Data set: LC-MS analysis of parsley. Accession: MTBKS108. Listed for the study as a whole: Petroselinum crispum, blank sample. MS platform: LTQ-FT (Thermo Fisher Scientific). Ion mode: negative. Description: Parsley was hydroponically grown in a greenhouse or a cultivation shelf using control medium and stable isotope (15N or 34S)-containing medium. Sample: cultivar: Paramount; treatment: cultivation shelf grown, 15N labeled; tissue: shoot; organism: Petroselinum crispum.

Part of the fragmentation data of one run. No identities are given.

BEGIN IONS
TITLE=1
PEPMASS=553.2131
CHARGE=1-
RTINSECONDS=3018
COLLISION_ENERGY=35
228.0881 36
245.1007 39
344.3240 68
364.2093 90
377.3807 151
417.4826 639
421.4208 97
492.5460 123
493.1904 202
495.4933 122
509.2930 177
510.2748 999
511.1531 198
512.2933 256
513.1187 58
518.3286 56
522.4743 184
535.2021 146
536.2941 603
END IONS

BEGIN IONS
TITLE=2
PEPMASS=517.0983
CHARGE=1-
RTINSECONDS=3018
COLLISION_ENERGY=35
227.1551 240
299.1552 396
313.9017 275
315.2115 150
337.3105 296
338.8743 480
357.3469 330
361.0880 96
389.4282 245
419.3545 108
432.1665 121
449.5469 104
459.1251 321
471.4583 696
472.3184 85
473.2649 894
475.4539 556
481.2183 96
487.9407 999
490.5247 193
497.2426 202
504.3996 84
END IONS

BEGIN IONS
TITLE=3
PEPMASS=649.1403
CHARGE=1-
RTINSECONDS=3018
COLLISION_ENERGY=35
293.3160 183
300.1564 206
449.2924 564
467.3178 260
468.3624 922
471.0664 190
473.4361 999
474.3954 445
487.5061 604
505.4367 371
506.6075 219
518.4957 145
529.5234 127
533.2490 116
570.0149 308
587.3450 151
588.0178 216
589.9402 385
606.3812 515
631.2712 701
632.2226 279
632.9090 179
END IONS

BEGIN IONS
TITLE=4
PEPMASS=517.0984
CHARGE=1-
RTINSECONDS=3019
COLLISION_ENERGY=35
269.1204 999
285.1966 99
307.1370 212
329.2543 170
337.2129 170
350.0279 620
373.1591 135
381.3083 193
389.3180 389
401.3750 93
413.3759 954
415.4396 69
451.7868 182
471.1163 809
473.4590 855
498.3878 248
499.5148 75
502.4461 248
END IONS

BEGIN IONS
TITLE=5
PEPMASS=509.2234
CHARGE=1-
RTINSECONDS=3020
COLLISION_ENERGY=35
157.0173 49
161.0708 56
174.9298 147
223.2219 120
241.1109 178
255.1455 43
291.2586 192
303.2971 77
329.2190 492
347.3019 109
361.0777 53
387.3644 84
391.3200 52
403.0861 86
405.3013 667
423.3370 56
447.0974 88
449.3345 884
465.2202 213
467.3262 999
473.2651 40
491.3273 415
END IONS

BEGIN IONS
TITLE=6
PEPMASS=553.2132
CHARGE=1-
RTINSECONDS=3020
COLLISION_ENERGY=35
200.2083 123
267.3055 78
274.2659 120
287.2628 86
344.2052 272
355.9863 112
373.1876 78
377.3044 150
380.4359 241
392.0949 97
403.4949 293
421.3615 297
432.2865 465
438.2452 222
456.3580 207
510.3225 999
522.2331 78
524.4461 519
526.5685 169
539.3084 97
540.3898 200
544.9286 190
END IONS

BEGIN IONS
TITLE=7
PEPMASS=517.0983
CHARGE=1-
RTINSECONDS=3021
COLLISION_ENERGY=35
211.1573 113
255.0732 225
255.9667 250
264.1749 292
268.9846 292
275.2621 120
285.0989 100
323.3381 63
325.1931 198
332.2006 187
337.1057 180
344.1188 81
355.2991 88
381.3289 165
384.2132 298
385.4651 373
421.3038 63
449.2415 237
471.2096 999
473.4218 510
479.5151 138
489.5207 82
END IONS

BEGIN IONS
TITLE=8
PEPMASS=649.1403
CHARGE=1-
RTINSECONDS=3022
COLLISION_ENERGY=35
468.3262 167
472.5767 167
473.4579 999
474.2173 353
487.7461 103
491.4553 102
493.3328 87
498.1196 93
505.7072 199
506.4083 183
524.3828 126
559.5222 110
560.3096 93
576.0947 118
578.0279 125
588.5851 96
605.3101 122
606.4085 175
608.4675 90
613.2977 123
631.4108 379
632.4367 495
END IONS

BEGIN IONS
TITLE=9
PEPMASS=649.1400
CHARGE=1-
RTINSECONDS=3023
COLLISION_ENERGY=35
317.3696 138
463.5669 167
465.5371 107
467.3301 287
473.4839 671
487.4667 265
505.4386 908
522.4644 101
543.5462 89
553.3533 331
575.1257 242
588.5325 426
589.3623 999
602.3571 136
605.3242 370
606.2349 94
607.2887 529
617.2606 115
620.0807 103
630.6545 260
631.7456 232
634.3937 254
END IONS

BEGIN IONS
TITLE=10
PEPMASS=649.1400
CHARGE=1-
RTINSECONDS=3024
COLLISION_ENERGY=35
255.0769 93
300.1286 121
450.2563 79
464.9391 67
468.4827 107
473.4625 999
474.4407 333
487.2764 172
505.5859 273
570.2742 111
578.0539 72
587.5229 151
588.8839 142
590.1155 178
603.1539 118
605.4046 215
606.4490 374
608.5550 88
614.6925 113
618.3152 158
631.3530 582
632.4819 380
END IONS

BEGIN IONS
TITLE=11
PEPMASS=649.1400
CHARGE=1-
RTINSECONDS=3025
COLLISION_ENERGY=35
299.3344 110
455.4174 184
467.2244 392
472.2562 927
473.3952 999
478.4701 154
505.3729 358
517.1257 98
547.2997 131
553.0347 85
572.1786 121
575.2597 228
587.1829 267
588.4471 207
589.1730 202
605.3263 491
607.5139 245
617.1668 86
620.3652 196
621.5044 103
630.3257 324
631.3709 896
END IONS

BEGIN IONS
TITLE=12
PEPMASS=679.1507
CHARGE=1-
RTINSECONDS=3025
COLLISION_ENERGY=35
503.4247 134
577.2922 30
602.5663 86
603.4577 544
618.2333 43
619.2100 32
634.3899 93
635.2662 501
636.2047 52
646.4776 271
647.3954 999
661.4158 115
END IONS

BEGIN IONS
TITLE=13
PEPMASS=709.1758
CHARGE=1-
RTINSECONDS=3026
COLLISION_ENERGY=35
545.2136 999
563.2026 123
END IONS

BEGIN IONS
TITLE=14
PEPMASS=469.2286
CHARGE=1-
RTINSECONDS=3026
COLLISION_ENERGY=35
423.2772 999
END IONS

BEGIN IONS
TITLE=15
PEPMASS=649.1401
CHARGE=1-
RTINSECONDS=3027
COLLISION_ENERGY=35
299.2416 351
336.9445 134
467.4677 158
472.3923 546
473.4203 999
491.2192 160
505.2651 654
515.2814 90
543.2902 259
558.9285 92
564.5311 96
575.2676 462
587.2709 593
588.5117 370
589.2936 588
603.3562 92
605.6071 509
606.6284 549
607.3922 255
617.4321 208
630.2885 209
631.6052 196
END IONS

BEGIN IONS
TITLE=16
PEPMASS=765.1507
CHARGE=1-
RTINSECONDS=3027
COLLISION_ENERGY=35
575.2845 51
617.2817 91
635.2741 59
677.1098 999
721.0623 72
END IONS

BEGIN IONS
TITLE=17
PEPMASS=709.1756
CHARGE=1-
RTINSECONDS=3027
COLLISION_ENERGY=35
545.2444 999
563.1970 130
END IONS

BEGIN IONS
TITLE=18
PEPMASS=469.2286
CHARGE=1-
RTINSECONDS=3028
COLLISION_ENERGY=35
423.2594 999
END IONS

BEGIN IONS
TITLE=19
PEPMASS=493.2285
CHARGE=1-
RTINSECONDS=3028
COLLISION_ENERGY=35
157.0158 153
161.0287 213
175.0371 281
299.2008 56
313.3443 55
317.2639 461
318.3245 67
337.2010 58
357.3531 47
375.2729 70
413.4400 89
431.3001 204
432.4233 102
433.3385 520
434.4027 145
447.2045 91
448.3030 88
449.2987 56
457.4096 64
458.2124 44
475.2995 999
476.2586 196
END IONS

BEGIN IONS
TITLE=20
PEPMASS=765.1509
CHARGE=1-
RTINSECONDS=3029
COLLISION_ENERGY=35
575.3287 42
617.2022 80
635.2324 44
677.1069 999
720.8528 77
END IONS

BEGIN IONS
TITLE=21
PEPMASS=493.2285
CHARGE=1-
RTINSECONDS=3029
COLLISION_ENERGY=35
156.9525 148
158.9781 51
161.0287 131
173.1181 64
175.0335 208
261.2040 42
317.2990 431
318.3336 101
375.2938 196
376.2427 80
413.3934 73
431.3725 147
432.2227 52
433.2538 656
434.3087 146
447.2525 93
448.3989 119
450.4854 61
457.2556 48
458.4214 50
475.3080 999
476.4093 258
END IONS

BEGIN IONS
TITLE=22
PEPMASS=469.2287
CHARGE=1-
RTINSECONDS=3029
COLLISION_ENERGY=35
423.2916 999
END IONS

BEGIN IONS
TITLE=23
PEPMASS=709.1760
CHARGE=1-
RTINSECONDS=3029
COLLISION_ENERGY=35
545.2265 999
563.2471 113
END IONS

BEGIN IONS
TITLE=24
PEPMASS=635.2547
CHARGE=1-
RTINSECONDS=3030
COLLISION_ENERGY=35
284.0679 38
299.1874 158
491.3902 999
533.3878 607
573.3211 116
575.2986 85
593.3153 59
617.2586 37
END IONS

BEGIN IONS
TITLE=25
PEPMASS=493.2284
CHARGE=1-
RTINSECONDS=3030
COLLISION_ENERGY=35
157.0179 76
158.8168 36
160.9863 176
175.0150 285
317.3012 325
318.2790 65
337.1628 40
375.3164 105
413.2870 95
431.2509 156
432.3722 36
433.3095 530
434.2086 66
447.2892 65
449.2445 36
457.2125 111
475.3029 999
476.3890 137
END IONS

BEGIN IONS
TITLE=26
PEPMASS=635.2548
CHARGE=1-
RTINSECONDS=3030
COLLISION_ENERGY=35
299.2463 144
491.2876 999
533.3271 491
573.3624 118
575.3165 44
593.2988 38
END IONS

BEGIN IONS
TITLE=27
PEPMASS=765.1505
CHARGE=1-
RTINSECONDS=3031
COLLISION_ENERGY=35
575.2068 49
617.2399 91
635.1512 46
677.1000 999
721.1727 76
END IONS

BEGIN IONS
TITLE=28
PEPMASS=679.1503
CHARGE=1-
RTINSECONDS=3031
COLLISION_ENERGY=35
503.3396 77
576.2473 46
603.2405 639
618.2760 67
619.2515 37
633.2919 31
634.2884 454
635.2770 521
646.4656 234
647.3806 999
661.5432 192
END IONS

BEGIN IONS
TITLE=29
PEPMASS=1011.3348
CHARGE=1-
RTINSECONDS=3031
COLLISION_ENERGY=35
459.3461 45
473.2643 75
493.3917 999
494.4642 101
515.8240 141
535.6342 33
546.3906 35
577.2750 183
605.1145 33
623.3053 115
693.3467 204
791.5804 71
829.2659 56
833.5631 59
834.3135 52
835.6355 103
923.3838 34
966.3632 600
967.5205 88
978.0720 37
992.2498 169
993.2704 99
END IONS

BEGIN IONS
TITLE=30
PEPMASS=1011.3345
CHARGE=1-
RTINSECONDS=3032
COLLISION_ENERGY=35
492.3876 80
493.3326 999
494.4304 207
495.5503 49
515.9706 40
517.3635 48
577.4232 32
593.2985 48
610.3096 47
623.2279 82
693.3759 113
736.4349 40
741.5456 45
835.4932 230
866.2843 73
922.4496 32
923.5774 45
965.8901 46
966.5337 562
967.4069 52
992.3882 68
993.4055 89
END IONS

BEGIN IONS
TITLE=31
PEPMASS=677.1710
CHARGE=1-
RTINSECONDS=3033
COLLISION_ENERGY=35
299.0713 60
575.3094 111
617.3155 216
633.2471 999
635.2806 156
END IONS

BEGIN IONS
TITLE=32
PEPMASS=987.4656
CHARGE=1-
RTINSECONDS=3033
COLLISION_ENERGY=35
493.3790 999
637.5274 37
648.8975 35
679.3912 35
763.5707 33
792.8406 32
811.3013 74
895.4865 35
901.2660 38
942.2487 88
943.3694 298
954.6722 71
969.5022 60
END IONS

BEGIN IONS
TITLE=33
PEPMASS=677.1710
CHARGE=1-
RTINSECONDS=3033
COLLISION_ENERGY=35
503.4224 92
585.2417 37
602.4421 68
603.3803 657
617.5042 30
618.1990 115
619.4742 40
634.2116 587
635.2507 789
636.3061 42
646.4391 192
647.3025 999
661.4889 189
END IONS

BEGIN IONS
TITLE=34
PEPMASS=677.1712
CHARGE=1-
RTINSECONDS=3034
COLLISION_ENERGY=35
299.2077 65
575.1824 41
617.1890 237
633.2309 999
635.2845 162
659.3026 35
END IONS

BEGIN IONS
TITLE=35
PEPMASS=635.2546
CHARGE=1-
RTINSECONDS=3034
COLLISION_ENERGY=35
491.3206 999
492.3538 445
533.3069 517
534.2897 253
573.3483 98
574.4432 55
END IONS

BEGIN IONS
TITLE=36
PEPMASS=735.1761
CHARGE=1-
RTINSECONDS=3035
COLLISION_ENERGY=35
547.2558 41
647.1982 190
673.2875 276
690.6505 165
691.2880 999
END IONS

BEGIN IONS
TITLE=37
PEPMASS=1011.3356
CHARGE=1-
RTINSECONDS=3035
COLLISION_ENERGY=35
491.1371 52
493.2918 780
494.3923 121
495.5884 47
515.2067 69
516.3037 104
517.5530 69
556.4465 42
577.4128 162
585.0214 43
601.5393 48
641.1379 47
693.3226 219
829.2311 57
835.4677 281
921.3029 113
948.0369 44
966.4214 999
967.2908 178
979.2815 62
992.3450 134
993.4268 114
END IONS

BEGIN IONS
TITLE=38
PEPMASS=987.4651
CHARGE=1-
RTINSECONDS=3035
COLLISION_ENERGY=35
493.3619 999
562.9938 80
593.2061 96
603.8022 51
605.2710 89
660.9373 62
795.4614 55
803.3374 73
811.8740 81
838.6647 41
857.0588 49
898.4739 106
901.1608 67
903.6876 46
915.2771 88
925.3861 74
926.5195 148
942.3198 196
943.4073 383
955.4639 189
967.8224 45
968.8885 256
END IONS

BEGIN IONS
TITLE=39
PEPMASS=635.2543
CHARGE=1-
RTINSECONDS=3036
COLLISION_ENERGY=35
491.3227 999
492.3047 624
533.2996 557
534.3292 357
573.3602 103
574.3221 108
END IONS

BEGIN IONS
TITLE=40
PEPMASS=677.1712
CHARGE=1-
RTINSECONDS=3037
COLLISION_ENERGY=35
299.1902 34
617.2780 91
633.2525 999
635.2192 74
END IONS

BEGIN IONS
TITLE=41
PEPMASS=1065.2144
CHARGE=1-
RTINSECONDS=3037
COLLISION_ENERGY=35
449.4178 753
457.2180 292
577.3250 136
591.3497 164
611.4769 121
659.5319 272
677.5858 472
694.4028 165
695.3312 337
721.1378 159
727.2916 277
770.8590 450
889.3159 446
903.2113 433
919.6156 148
927.3204 246
979.2874 713
1003.3438 535
1021.5228 848
1037.2144 319
1046.4563 286
1047.5630 999
END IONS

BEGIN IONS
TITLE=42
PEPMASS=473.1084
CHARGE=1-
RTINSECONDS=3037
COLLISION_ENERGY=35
268.0823 335
269.0932 999
270.0840 153
311.1109 61
413.1941 330
414.1701 69
END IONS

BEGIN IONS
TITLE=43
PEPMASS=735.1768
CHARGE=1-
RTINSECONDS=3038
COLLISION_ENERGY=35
647.2945 71
673.2578 205
691.1564 999
END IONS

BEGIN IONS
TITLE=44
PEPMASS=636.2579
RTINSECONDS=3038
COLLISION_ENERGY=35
491.3084 999
492.2916 825
533.3028 468
534.2905 510
573.4401 91
574.4457 111
END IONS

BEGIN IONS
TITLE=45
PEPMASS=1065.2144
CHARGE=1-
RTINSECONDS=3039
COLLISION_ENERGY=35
303.7800 85
412.1474 87
501.2805 151
533.1899 122
563.2247 317
625.1960 310
631.4271 232
665.7432 256
668.7535 259
679.1322 109
689.2722 365
819.0352 223
871.7460 173
883.7327 212
889.4176 788
927.0780 82
979.4551 999
1003.5962 110
1004.9172 770
1033.5928 219
1037.7817 97
1047.6318 175
END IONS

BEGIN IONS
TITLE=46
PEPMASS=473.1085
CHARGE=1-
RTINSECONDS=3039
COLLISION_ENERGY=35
268.2272 380
269.1171 999
270.0980 163
311.1187 63
413.1955 345
414.2132 90
END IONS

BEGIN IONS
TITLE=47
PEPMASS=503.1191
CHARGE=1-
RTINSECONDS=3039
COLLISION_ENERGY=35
284.0724 40
298.1654 92
299.1268 190
488.1872 999
489.1893 49
END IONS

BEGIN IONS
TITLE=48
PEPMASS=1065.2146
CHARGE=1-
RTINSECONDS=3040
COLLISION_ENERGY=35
396.8393 251
449.4062 622
499.2471 180
563.1423 259
595.2204 390
620.3680 100
633.5271 426
645.6165 284
659.4390 699
675.4734 171
677.0637 948
823.3132 466
837.0461 188
871.3361 638
889.5391 304
962.6002 143
979.6898 336
1005.4741 786
1020.5868 118
1028.2507 280
1046.5575 999
1047.6831 435
END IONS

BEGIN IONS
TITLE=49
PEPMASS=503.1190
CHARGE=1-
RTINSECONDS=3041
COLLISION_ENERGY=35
284.0580 41
298.0960 85
299.0981 211
488.2005 999
489.2405 91
END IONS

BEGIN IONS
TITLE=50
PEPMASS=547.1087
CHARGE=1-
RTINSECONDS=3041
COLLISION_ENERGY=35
234.9712 232
246.9703 288
259.1801 206
270.1729 988
271.1686 862
277.1002 357
339.2891 154
354.0695 155
357.4162 169
385.4195 667
414.2368 533
415.3774 823
427.2266 523
454.0419 167
486.0051 177
501.1747 999
503.2612 696
511.3674 403
517.1561 184
527.4103 376
528.3693 876
529.5659 837
END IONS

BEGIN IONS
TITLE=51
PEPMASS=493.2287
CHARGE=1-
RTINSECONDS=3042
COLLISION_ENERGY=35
156.8809 40
160.9765 144
175.0106 115
317.2775 296
375.3543 77
431.2471 88
433.2916 295
447.2660 999
449.2271 31
457.3967 54
475.2490 567
END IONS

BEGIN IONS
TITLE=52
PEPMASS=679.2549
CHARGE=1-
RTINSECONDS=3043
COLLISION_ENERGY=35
603.3124 557
634.2809 31
635.2789 248
647.1878 999
661.4459 30
END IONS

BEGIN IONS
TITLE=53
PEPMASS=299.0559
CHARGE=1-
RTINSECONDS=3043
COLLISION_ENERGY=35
284.0772 999
END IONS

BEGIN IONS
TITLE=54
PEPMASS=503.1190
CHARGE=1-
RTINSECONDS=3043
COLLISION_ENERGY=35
284.1446 50
298.1102 89
299.1113 189
488.2003 999
489.2033 67
END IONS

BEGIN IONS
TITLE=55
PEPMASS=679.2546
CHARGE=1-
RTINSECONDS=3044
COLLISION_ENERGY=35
602.5532 67
603.4717 463
635.1494 272
647.2036 999
END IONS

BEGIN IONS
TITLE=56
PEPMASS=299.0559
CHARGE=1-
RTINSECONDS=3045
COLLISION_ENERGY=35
284.0602 999
END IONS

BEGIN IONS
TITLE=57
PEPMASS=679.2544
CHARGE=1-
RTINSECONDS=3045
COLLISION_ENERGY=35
602.6603 79
603.3618 490
635.2994 175
646.4230 100
647.2773 999
END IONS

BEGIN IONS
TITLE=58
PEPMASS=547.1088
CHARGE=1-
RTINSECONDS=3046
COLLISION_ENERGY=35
199.1829 732
214.0309 336
241.2103 395
269.2431 662
270.7115 504
283.1598 492
325.3173 300
380.2413 370
381.0646 361
403.4180 999
413.3499 420
414.3313 914
427.6929 415
433.3339 336
466.4702 327
469.3707 546
487.6896 519
503.3223 463
506.0270 298
516.4069 716
528.8232 401
529.5447 753
END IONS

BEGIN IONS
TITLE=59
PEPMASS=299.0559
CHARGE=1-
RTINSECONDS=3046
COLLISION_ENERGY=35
284.0516 999
END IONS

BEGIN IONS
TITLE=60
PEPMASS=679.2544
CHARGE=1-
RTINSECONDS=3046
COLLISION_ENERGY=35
603.4365 307
604.3667 530
636.2782 69
647.2877 638
648.3475 999
END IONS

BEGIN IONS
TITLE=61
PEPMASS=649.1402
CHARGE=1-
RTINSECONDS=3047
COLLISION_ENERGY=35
286.1809 110
437.9603 100
450.2544 64
472.1121 405
473.4019 399
482.5569 71
485.7778 65
487.3698 140
587.3773 102
588.5684 67
589.4099 215
602.3650 238
604.3444 433
605.3777 270
606.8359 63
613.5443 70
617.0317 141
619.5252 136
620.3587 521
621.0557 138
630.3394 999
631.4030 354
END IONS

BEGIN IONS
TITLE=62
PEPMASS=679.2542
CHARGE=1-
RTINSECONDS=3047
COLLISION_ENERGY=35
603.3434 471
604.3564 444
636.3262 48
647.3145 999
648.2560 839
END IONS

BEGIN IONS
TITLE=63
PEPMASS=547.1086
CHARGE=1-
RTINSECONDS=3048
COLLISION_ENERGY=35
155.0894 125
199.1521 893
202.9753 103
241.1380 999
253.0844 302
263.0979 209
269.0070 415
269.9738 198
283.2981 118
307.0339 183
325.0601 495
381.4041 131
385.4247 227
414.3666 380
415.4305 120
443.3725 118
447.3810 126
459.3913 280
501.1031 157
503.0423 159
510.2497 102
529.4615 680
END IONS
